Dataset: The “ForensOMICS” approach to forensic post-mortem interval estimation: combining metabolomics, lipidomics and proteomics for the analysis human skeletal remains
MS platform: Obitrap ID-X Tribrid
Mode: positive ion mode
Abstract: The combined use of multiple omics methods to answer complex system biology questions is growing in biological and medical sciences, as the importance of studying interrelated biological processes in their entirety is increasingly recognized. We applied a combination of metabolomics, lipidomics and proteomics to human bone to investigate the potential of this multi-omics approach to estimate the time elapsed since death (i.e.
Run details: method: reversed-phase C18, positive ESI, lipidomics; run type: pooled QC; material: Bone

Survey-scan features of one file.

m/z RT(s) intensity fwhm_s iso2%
883.703 361 3.7e5 5 -
865.595 361 3.6e5 7 -
642.478 361 3.6e5 5 -
682.597 361 1.6e6 7 10
985.731 361 6.1e5 10 -
959.715 361 4.8e5 10 -
808.628 361 3.8e5 15 -
1024.798 361 3.8e5 10 -
601.519 363 3.6e5 7 -
1081.799 364 7.0e5 3 -
970.750 364 6.9e5 20 -
1052.764 364 6.8e5 9 -
782.648 364 5.7e5 13 -
1184.843 364 5.1e5 3 -
728.587 364 5.0e5 9 -
792.655 364 4.7e5 5 -
1009.740 364 4.6e5 3 -
957.698 364 4.3e5 12 -
811.647 364 4.2e5 14 -
1020.769 364 4.0e5 9 -
1002.757 364 3.9e5 4 -
764.624 364 3.9e5 4 -
699.595 364 3.7e5 6 -
624.555 365 1.8e6 13 -
625.559 367 7.4e5 12 -
561.487 368 1.1e6 11 -
596.524 368 5.6e5 13 -
609.592 368 5.1e5 4 -
583.409 368 4.1e5 14 -
806.648 368 5.5e5 8 -
672.576 368 5.3e5 13 -
801.583 368 3.6e5 23 -
644.545 369 4.7e5 9 -
698.592 369 7.4e5 20 -
954.299 371 1.3e6 6 30
952.299 373 1.5e6 6 -
827.677 373 4.3e5 11 -
546.488 373 1.9e6 7 8
670.561 373 8.5e5 16 -
799.647 373 5.2e5 13 -
562.490 373 4.3e5 14 -
804.603 373 3.9e5 25 -
628.586 375 1.0e6 6 -
626.570 375 5.7e5 7 -
583.529 375 1.0e6 6 -
822.643 377 1.7e6 33 -
772.291 377 1.7e6 3 57
778.640 377 1.5e6 5 -
980.773 377 1.5e6 24 -
770.549 377 1.4e6 6 -
836.086 377 1.3e6 5 -
852.688 377 1.3e6 7 -
948.717 377 1.3e6 4 -
964.777 377 1.2e6 12 -
590.516 377 1.2e6 6 -
1080.796 377 1.1e6 5 -
904.691 377 1.0e6 8 -
952.741 377 9.5e5 8 -
848.659 377 9.5e5 12 -
800.057 377 9.1e5 6 -
628.550 377 9.0e5 7 -
994.752 377 9.0e5 13 -
761.614 377 8.7e5 5 -
1006.788 377 8.4e5 5 -
577.743 377 8.3e5 6 -
821.568 377 8.1e5 4 -
1168.848 377 7.8e5 4 -
990.793 377 7.8e5 8 -
993.746 377 7.6e5 3 -
810.643 377 7.2e5 20 -
1037.774 377 7.0e5 4 -
908.715 377 6.9e5 7 -
838.674 377 6.4e5 7 -
862.674 377 6.2e5 6 -
988.777 377 6.2e5 10 -
1008.803 377 6.1e5 7 -
1004.773 377 5.9e5 9 -
968.733 377 5.8e5 17 -
827.598 377 5.7e5 8 -
1008.738 377 5.6e5 7 -
861.667 377 5.2e5 4 -
964.711 377 5.1e5 5 -
539.383 377 5.1e5 6 -
864.689 377 4.9e5 18 -
878.639 377 4.7e5 11 -
781.637 377 4.6e5 21 -
910.730 377 4.5e5 7 -
554.059 377 4.4e5 24 -
514.424 377 4.4e5 7 -
820.628 377 4.2e5 13 -
840.690 377 4.1e5 12 -
983.712 377 3.9e5 11 -
609.507 377 3.7e5 8 -
802.637 377 3.7e5 6 -
691.574 377 3.6e5 5 -
760.540 377 3.5e5 18 -
857.598 378 1.3e6 6 -
792.562 378 1.2e6 5 -
879.610 378 9.6e5 4 -
834.681 378 9.4e5 7 -
